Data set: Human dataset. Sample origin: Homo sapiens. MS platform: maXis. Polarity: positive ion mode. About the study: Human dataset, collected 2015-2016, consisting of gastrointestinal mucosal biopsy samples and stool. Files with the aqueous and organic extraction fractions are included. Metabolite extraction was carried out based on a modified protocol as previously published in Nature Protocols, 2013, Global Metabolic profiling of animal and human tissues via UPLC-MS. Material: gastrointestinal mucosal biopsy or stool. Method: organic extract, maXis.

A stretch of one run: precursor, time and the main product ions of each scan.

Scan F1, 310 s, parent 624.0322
productMz = [393.9702,455.9862,475.9914,477.9890,540.0059,558.0148,622.0288]
y = [3.9,3.0,3.1,5.5,14.7,4.3,100.0]

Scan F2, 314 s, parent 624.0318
productMz = [393.9702,413.9745,455.9873,477.9883,540.0035,558.0141,622.0289,624.0300]
y = [3.5,3.9,4.0,7.5,17.5,5.6,100.0,3.2]

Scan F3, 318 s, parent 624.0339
productMz = [393.9704,413.9781,475.9927,477.9897,540.0059,558.0174,622.0289,624.0312]
y = [3.4,3.1,4.4,6.2,12.8,4.5,100.0,3.5]

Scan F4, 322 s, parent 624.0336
productMz = [393.9705,455.9875,475.9934,477.9895,540.0048,558.0160,622.0288]
y = [3.3,3.0,4.1,5.9,14.5,5.1,100.0]

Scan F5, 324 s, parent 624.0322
productMz = [455.9867,475.9937,477.9901,540.0056,558.0163,622.0287,624.0336]
y = [3.1,3.0,6.0,15.7,5.1,100.0,3.4]

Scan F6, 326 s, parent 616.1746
productMz = [104.1123,111.9790,136.0758,144.0691,157.1015,164.0634,177.1096,199.1699,211.7840,221.0869,236.0895,253.0128,255.1325,269.9827,288.9244,291.1312,299.0599,315.0322,318.0418,324.0130,330.9895,339.3777,346.1195,349.2032,373.0277,383.2592,384.9071,388.0059,401.3133,431.6768,474.2067,478.1058,500.1163,557.1640,558.1552,616.1763]
y = [14.3,11.5,13.0,10.9,11.7,14.1,13.0,19.1,13.6,13.0,13.0,12.8,13.2,13.0,13.2,13.6,13.0,13.6,11.3,12.1,13.2,11.9,12.3,12.1,11.1,13.6,11.7,14.0,14.5,14.7,17.7,11.5,11.9,40.4,13.2,100.0]

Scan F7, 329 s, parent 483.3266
productMz = [104.1084,125.0021,184.0749,185.0774,258.1094,464.3111,465.3232]
y = [17.8,8.9,100.0,10.0,7.0,6.9,3.7]

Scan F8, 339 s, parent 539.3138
productMz = [104.1092,136.9343,140.0712,146.9833,162.9473,180.9574,184.0748,203.0960,216.9797,222.0244,240.1047,271.1376,319.1977,337.2070,337.2752,338.2755,341.2034,364.0218,439.2200,443.1850,455.1918,473.1943,483.2486,483.3421,484.2527,502.3323,503.3332,504.3489,509.7797,510.2702]
y = [44.0,3.4,3.3,32.3,3.1,4.2,10.9,4.2,3.7,3.8,5.5,3.9,9.0,6.6,18.2,4.4,3.3,5.2,4.5,3.1,4.5,13.6,100.0,4.8,14.5,12.9,8.0,3.5,4.2,5.2]

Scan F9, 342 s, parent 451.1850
productMz = [95.0868,95.1040,109.1021,118.1038,125.1333,137.1352,140.0672,142.0316,163.0313,169.0288,191.1601,205.0035,238.2261,239.2368,257.2469,265.1057,280.0097,280.2640,282.2760,293.2446,295.1953,303.1538,311.2551,312.2733,313.2744,314.2719,321.2188,339.2260,341.2405,368.9081,369.1485,387.1443,392.1612,405.1637,434.1624,451.1830]
y = [9.9,4.4,4.4,5.4,7.3,4.4,4.3,4.7,5.1,4.7,5.3,4.4,4.3,13.7,9.1,4.9,5.6,6.5,13.3,4.5,6.6,4.5,9.6,5.1,100.0,6.6,4.3,8.4,5.4,5.2,6.1,7.3,4.3,8.4,4.3,22.2]

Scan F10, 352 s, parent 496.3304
productMz = [104.1068,124.9994,184.0715,185.0740,313.2677,478.3196,496.3299]
y = [15.6,5.9,100.0,4.5,4.1,3.4,14.5]

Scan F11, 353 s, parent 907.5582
productMz = [155.0069,184.0709,216.0618,282.2740,313.2683,314.2710,315.2776,393.2313,436.2732,437.2742,454.2827,455.2867,456.2887,496.3290,518.3080]
y = [4.3,3.8,5.7,8.2,100.0,17.8,3.6,10.2,37.8,6.7,81.7,20.0,4.6,4.7,5.8]

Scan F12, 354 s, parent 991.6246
productMz = [104.1042,184.0667,478.3067,496.3188,497.3204,498.3220,991.6245]
y = [14.7,28.7,6.0,100.0,32.0,4.4,18.1]

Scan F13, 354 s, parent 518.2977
productMz = [104.1039,146.9762,313.2599,314.2630,459.2270,460.2288,461.2323,478.3057,518.2971]
y = [30.6,19.9,20.9,5.0,100.0,22.2,4.3,4.3,11.6]

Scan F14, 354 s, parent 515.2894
productMz = [104.1040,146.9766,162.9411,184.0661,240.0900,313.2593,314.2631,459.2264,460.2293,478.3058,479.3074]
y = [45.2,19.2,4.8,5.8,3.7,27.4,4.1,100.0,9.9,10.5,3.1]

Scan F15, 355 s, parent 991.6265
productMz = [104.1044,184.0670,478.3067,496.3193,497.3209,498.3231,991.6248]
y = [13.8,29.2,6.9,100.0,28.3,4.3,14.8]

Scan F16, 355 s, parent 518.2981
productMz = [104.1040,146.9763,184.0663,313.2595,314.2638,459.2274,460.2303,461.2325,478.3065,518.2969]
y = [32.6,19.5,3.4,24.3,3.8,100.0,18.8,4.3,3.3,12.8]

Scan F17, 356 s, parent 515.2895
productMz = [104.1041,146.9767,162.9411,180.9496,184.0669,192.9487,240.0895,313.2599,449.1768,459.2267,460.2291,478.2416,478.3065,479.3075,485.7558,515.2904]
y = [49.2,17.1,5.3,3.4,7.3,3.0,4.5,33.6,3.3,100.0,13.1,3.3,13.4,3.2,3.9,7.0]

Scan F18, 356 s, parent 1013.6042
productMz = [104.1042,184.0663,459.2271,460.2290,496.3163,510.3310,515.2892,518.2976,519.3001,520.3040,1013.6014]
y = [39.1,3.8,46.6,8.0,6.5,3.2,5.4,100.0,27.4,4.7,10.4]

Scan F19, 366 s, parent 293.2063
productMz = [131.0845,133.1064,163.0748,173.0861,174.0706,179.1056,191.1058,215.0848,216.1020,219.1370,229.0916,235.0596,235.1676,236.1717,243.0687,243.1153,246.1228,247.1161,249.1067,252.1176,254.1430,255.1302,256.1230,257.0855,258.1187,259.0608,263.1460,264.1349,265.1275,266.1301,272.1527,273.1403,274.1425,275.0935,281.1562,282.1544]
y = [6.4,4.8,7.6,7.3,7.7,34.3,6.6,6.0,5.1,16.9,7.6,4.9,100.0,20.1,5.9,8.0,14.0,6.1,9.5,10.5,12.7,7.4,15.4,5.4,9.9,5.7,19.0,18.8,20.6,18.4,39.9,57.8,7.5,7.4,99.5,7.3]

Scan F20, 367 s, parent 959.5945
productMz = [216.0621,308.2923,339.2866,340.2896,419.2505,462.2931,463.2940,480.3036,481.3062,482.3089]
y = [4.4,4.5,73.7,13.7,5.6,20.6,6.7,100.0,22.1,3.3]

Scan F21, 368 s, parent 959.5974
productMz = [216.0615,308.2915,339.2870,340.2892,419.2506,462.2928,463.2949,480.3045,481.3063,482.3093]
y = [4.6,5.4,93.7,17.6,7.8,23.9,5.9,100.0,24.6,4.0]

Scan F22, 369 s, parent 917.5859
productMz = [155.0106,198.0510,216.0615,265.2474,266.2820,284.2932,308.2911,339.2867,340.2896,341.2897,364.2563,419.2505,420.2812,421.2857,438.2918,439.2947,462.2924,463.2961,480.3021,481.3048,482.3125]
y = [5.3,3.0,5.8,4.4,18.5,12.0,13.2,100.0,23.5,3.6,4.4,8.5,10.3,3.7,62.2,13.4,21.9,7.0,91.7,23.1,3.9]

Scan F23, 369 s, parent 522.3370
productMz = [104.1052,124.9970,184.0686,185.0706,339.2776,504.3265,522.3366]
y = [16.6,5.7,100.0,4.7,3.5,3.6,14.5]

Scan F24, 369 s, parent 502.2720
productMz = [95.0835,109.0999,120.9620,136.9285,145.9947,176.9860,192.9517,194.9963,210.9619,228.9691,308.9323,339.2068,339.2776,340.2789,361.2630,364.9592,379.2685,441.2200,442.2228,457.1888,458.1867,459.2316,460.2334,475.1949,476.1990,502.2718]
y = [3.4,3.0,6.9,5.8,3.2,4.0,3.8,14.3,4.5,4.0,3.7,3.8,44.8,11.7,3.2,4.8,7.9,16.2,5.2,10.3,7.4,100.0,21.1,34.0,11.7,9.9]

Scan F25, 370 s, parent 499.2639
productMz = [104.1050,120.9643,135.1159,136.9281,154.9373,166.0586,172.9470,184.0673,185.0696,186.0719,192.9515,194.9989,210.9618,228.9700,252.9096,270.9172,290.9240,308.9346,339.2079,339.2777,340.2828,346.9442,361.2628,364.9564,379.2692,402.1697,419.1703,441.2173,457.1858,458.1899,459.2317,460.2332,475.1956,476.1985,496.3175,497.3211]
y = [7.7,8.4,4.2,8.0,5.5,4.0,4.1,41.0,11.2,4.2,14.6,14.4,18.8,5.2,5.4,3.7,15.0,12.7,7.9,47.7,6.5,7.1,5.2,10.5,12.7,3.8,5.4,28.3,18.3,6.5,100.0,7.1,70.9,12.6,5.9,4.2]

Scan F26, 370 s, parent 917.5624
productMz = [104.1056,173.0084,184.0685,185.1312,216.0556,223.0803,235.1168,245.1175,266.2773,267.2495,284.2846,285.3098,291.1817,308.2823,335.9321,339.2773,339.3618,340.2824,419.2432,420.2646,438.2832,439.2939,462.2807,463.2834,480.2912,481.2922,482.2986,485.2441,486.2516,503.2795,517.2274,522.3401,523.3370,544.3174,545.2592,545.3153]
y = [10.5,5.1,8.8,5.7,6.5,5.1,5.1,6.9,17.0,9.9,7.4,6.2,5.0,12.5,5.0,100.0,5.2,20.6,6.8,4.9,53.8,10.0,27.7,6.4,51.1,12.9,6.6,13.7,5.4,8.4,5.1,13.8,7.6,22.2,4.9,10.9]

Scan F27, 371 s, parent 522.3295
productMz = [104.1033,124.9948,166.0549,184.0660,185.0674,258.0965,339.2708,504.3155,522.3268]
y = [24.1,9.8,3.1,100.0,6.3,3.9,4.5,5.5,21.9]

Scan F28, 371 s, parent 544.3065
productMz = [104.1030,146.9744,339.2695,340.2732,441.2118,485.2363,486.2390,487.2411,504.3149,544.3050]
y = [28.4,24.5,19.8,4.4,3.3,100.0,25.4,4.0,4.6,15.5]

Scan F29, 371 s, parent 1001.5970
productMz = [104.1035,184.0638,480.3156,481.3240,504.3126,505.3179,522.3261,523.3290,524.3278]
y = [14.9,23.5,7.1,3.5,6.8,3.3,100.0,29.8,7.3]

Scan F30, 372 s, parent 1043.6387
productMz = [104.1025,184.0641,504.3141,522.3246,523.3269,524.3273,1043.6368]
y = [13.7,24.3,4.7,100.0,25.9,4.9,9.4]

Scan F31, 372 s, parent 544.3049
productMz = [104.1024,146.9745,184.0637,339.2697,340.2712,441.2097,485.2349,486.2382,487.2411,504.3106,544.3052]
y = [34.1,20.1,4.6,18.8,3.5,3.6,100.0,23.4,3.3,5.3,13.3]

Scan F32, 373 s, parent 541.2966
productMz = [104.1025,146.9741,162.9373,184.0632,240.0862,339.2682,475.1842,485.2337,486.2380,504.3127,505.3170,541.2896]
y = [44.7,21.2,5.0,10.3,4.9,23.2,6.4,100.0,13.3,9.0,4.0,3.4]

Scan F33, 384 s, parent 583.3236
productMz = [95.0912,98.9856,109.0320,109.1063,125.0065,149.0308,155.0116,156.0132,157.0167,171.1034,184.0723,197.0839,198.0535,210.9657,217.1664,217.8495,231.0707,253.9231,292.9621,294.2086,313.0067,315.1944,317.0633,317.2088,318.2177,332.1114,341.3048,344.0553,358.7169,375.1653,421.2848,460.2289,495.7205,507.3972,540.2772,581.3810]
y = [5.7,10.3,6.9,9.5,6.3,6.7,100.0,6.6,7.2,5.7,33.5,5.5,6.8,6.1,5.6,6.3,5.9,10.0,5.7,6.9,5.9,6.7,15.7,13.4,5.7,5.5,35.5,6.5,6.6,5.5,6.0,8.8,5.7,5.9,7.0,6.1]

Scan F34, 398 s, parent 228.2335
productMz = [98.9392,100.9322,101.9693,107.0616,107.0842,109.1074,115.0540,116.1097,119.0215,121.1015,123.1444,124.0394,124.0859,126.9707,133.0001,135.1175,141.0102,141.0950,145.9297,148.1173,150.0614,150.0809,155.0081,156.0890,161.1080,161.1307,175.1073,179.0911,179.9113,181.1024,183.1035,190.9485,195.8746,196.1251,215.1119,228.2316]
y = [5.1,12.7,11.9,6.1,7.3,6.9,7.2,7.2,9.2,6.8,8.8,8.2,7.1,8.1,10.3,6.9,8.9,8.6,7.2,8.1,5.5,6.6,6.6,5.4,7.3,7.8,5.9,9.9,7.2,7.1,7.8,6.2,6.4,7.9,9.5,100.0]

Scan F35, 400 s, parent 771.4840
productMz = [67.9879,96.0540,104.1163,125.0011,161.1383,163.0160,165.1626,177.1105,178.1295,184.0735,185.0795,200.0221,268.0070,274.2124,339.2997,341.3051,356.9571,365.1418,392.2933,398.2489,419.1773,420.1942,423.0350,440.3931,447.2403,464.3072,478.3391,492.3671,504.3464,509.3799,511.3721,589.5953,627.5286,629.5512,630.5438,771.4841]
y = [1.5,1.7,1.5,1.6,1.6,1.6,1.9,1.5,1.7,45.4,3.0,1.5,1.6,1.6,1.6,2.4,1.6,1.5,1.7,1.6,1.6,2.2,1.7,1.6,2.7,1.5,1.5,1.5,2.6,2.9,2.4,1.9,2.1,3.8,2.7,100.0]

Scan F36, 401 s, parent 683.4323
productMz = [95.0902,133.0905,140.0692,155.1196,184.0735,187.1660,203.1124,214.1132,217.0025,221.1952,224.1079,227.1234,236.0009,244.0911,262.1075,274.1762,359.2028,363.2732,373.2274,375.2192,383.2514,407.2525,425.3359,444.8806,454.2667,489.6847,493.3689,508.1767,545.4553,582.8000,597.3231,599.3273,622.0306,662.3289,680.2563,683.4331]
y = [1.6,1.7,4.3,1.5,9.0,1.7,1.8,1.5,1.4,1.5,1.5,1.3,1.6,1.4,1.4,1.6,1.9,1.7,1.4,1.3,1.4,1.5,1.4,1.7,1.6,1.9,1.5,1.4,1.4,1.5,3.1,1.5,2.1,1.5,2.2,100.0]

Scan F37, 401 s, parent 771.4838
productMz = [121.1034,125.0005,153.1293,173.0931,179.1284,184.0746,185.0766,186.0785,215.1470,225.1476,248.2094,259.2063,284.1762,287.1529,291.2436,301.1674,342.3176,355.1568,361.2377,375.2455,377.2242,419.1790,471.1513,505.3487,517.8049,551.1944,577.5031,604.2670,627.5342,629.5527,630.5418,644.8221,649.6621,690.8163,701.3945,771.4830]
y = [2.1,2.9,2.0,1.7,1.8,49.9,4.1,1.8,2.0,1.7,2.0,1.8,1.8,2.0,2.4,1.9,1.9,1.7,1.8,2.3,1.8,3.4,2.0,2.7,2.0,2.0,1.8,1.8,3.6,6.5,4.2,2.1,2.5,1.9,1.8,100.0]

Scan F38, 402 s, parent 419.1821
productMz = [109.1075,117.8793,119.0866,125.0001,131.0019,145.0059,162.9476,175.0785,176.9007,184.0705,192.9563,193.9322,229.0420,241.0479,247.2691,285.1094,291.0227,295.1926,298.1222,298.1634,301.0018,313.2741,314.2123,316.0102,321.2075,329.1982,331.2182,335.1711,336.1629,338.7482,339.2202,343.2115,344.2066,359.2518,383.1581,419.1827]
y = [12.7,15.4,10.7,27.4,15.1,13.6,10.7,10.9,11.1,13.3,12.0,10.9,12.0,12.9,13.1,26.3,11.6,11.3,12.2,12.3,11.3,12.0,19.8,11.8,20.3,12.5,24.7,15.4,11.1,12.2,17.2,16.9,11.8,12.3,10.9,100.0]

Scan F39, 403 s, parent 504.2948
productMz = [118.9194,120.9653,136.9290,145.9983,154.9407,176.9889,194.9985,219.1738,234.9048,285.2751,290.9298,308.9421,341.2995,342.3060,364.9648,443.2456,444.2465,459.2090,461.2534,462.2568,477.2188,478.2219,479.2119,504.2964]
y = [4.1,7.3,8.1,4.0,7.0,5.9,22.7,5.0,3.4,3.3,5.0,9.0,32.5,8.9,6.0,13.2,3.8,3.6,100.0,26.5,10.6,4.5,3.7,10.2]

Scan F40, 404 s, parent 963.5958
productMz = [216.0546,310.2972,341.2912,342.2939,421.2531,464.2932,465.2965,482.3037,483.3055,484.3093]
y = [4.7,5.7,73.3,17.1,6.9,23.4,4.4,100.0,25.4,4.2]
